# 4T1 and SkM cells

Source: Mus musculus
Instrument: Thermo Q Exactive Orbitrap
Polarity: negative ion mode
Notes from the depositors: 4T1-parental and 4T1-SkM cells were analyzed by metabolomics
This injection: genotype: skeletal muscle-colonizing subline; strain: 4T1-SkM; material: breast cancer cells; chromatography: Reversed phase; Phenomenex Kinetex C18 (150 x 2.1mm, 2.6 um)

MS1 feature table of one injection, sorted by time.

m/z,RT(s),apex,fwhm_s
76.002,273,3.5e3,5
144.074,273,3.0e3,4
216.013,273,3.6e3,9
169.122,274,3.8e3,9
254.865,274,3.7e3,10
153.041,274,3.0e3,6
76.969,274,3.0e4,18
162.030,274,3.7e3,13
208.934,274,3.5e3,5
221.067,275,4.3e3,10
123.901,275,3.6e3,5
336.796,275,5.4e3,33
116.042,275,3.7e3,14
235.100,275,3.4e3,5
197.067,275,3.2e3,4
75.018,275,3.0e3,5
76.011,276,4.4e3,7
153.055,276,3.5e3,4
180.951,276,3.3e3,10
160.917,276,3.0e3,4
176.046,276,4.1e3,7
230.955,276,4.0e3,7
144.110,276,3.8e3,6
154.086,276,3.7e3,14
209.004,276,3.5e3,3
285.083,276,3.2e3,5
96.044,276,3.0e3,5
152.034,277,3.4e3,4
100.998,277,8.1e3,5
174.961,277,4.2e3,32
203.904,277,4.1e3,18
111.038,277,4.0e3,5
180.077,277,3.9e3,15
156.943,277,3.5e3,10
144.029,277,3.3e3,9
92.973,278,3.8e3,7
83.032,278,4.9e3,13
130.013,278,4.3e3,39
202.928,278,3.7e3,4
130.928,278,3.6e3,3
155.946,278,3.5e3,16
186.938,278,3.3e3,11
161.011,278,3.1e3,4
377.005,278,3.0e3,6
138.018,279,5.7e3,7
253.866,279,4.3e3,13
109.014,279,3.5e3,6
208.072,279,3.2e3,3
96.055,279,3.0e3,7
186.051,280,3.5e3,10
177.982,280,3.1e3,3
91.029,280,8.0e4,3
254.865,280,4.5e3,8
136.014,280,4.4e3,5
197.118,280,3.4e3,4
269.982,280,3.0e3,9
163.039,280,2.6e3,4
141.988,281,4.5e3,24
210.900,281,3.6e3,6
365.218,281,3.4e3,18
141.049,281,2.8e3,6
214.949,281,4.2e3,23
158.045,281,3.8e3,6
96.044,281,3.3e3,9
138.986,282,4.0e3,21
147.040,282,5.1e3,30
143.914,282,3.7e3,11
104.952,282,3.4e3,11
166.983,282,3.4e3,6
102.063,283,3.8e3,6
342.798,283,3.8e3,4
149.023,283,3.7e3,2
185.056,283,3.1e3,12
178.941,283,3.0e3,13
91.029,283,7.8e4,3
250.867,283,4.1e3,12
145.922,283,3.5e3,8
198.897,283,3.2e3,11
123.044,283,2.9e3,4
98.954,284,3.5e3,12
166.956,284,3.1e3,11
244.875,284,2.8e3,5
85.998,284,4.0e3,15
172.141,284,3.3e3,9
118.941,284,3.2e3,9
152.034,284,2.9e3,5
233.046,285,3.6e3,14
91.029,285,7.8e4,2
122.966,285,3.3e3,8
158.943,285,3.2e3,6
180.925,285,3.1e3,4
162.030,285,3.0e3,7
75.018,286,3.7e3,5
235.100,286,3.0e3,6
120.037,286,5.1e3,3
169.122,286,4.1e3,12
138.018,287,5.0e3,6
253.217,287,4.0e3,5
208.104,287,4.0e3,3
208.072,287,3.1e3,6
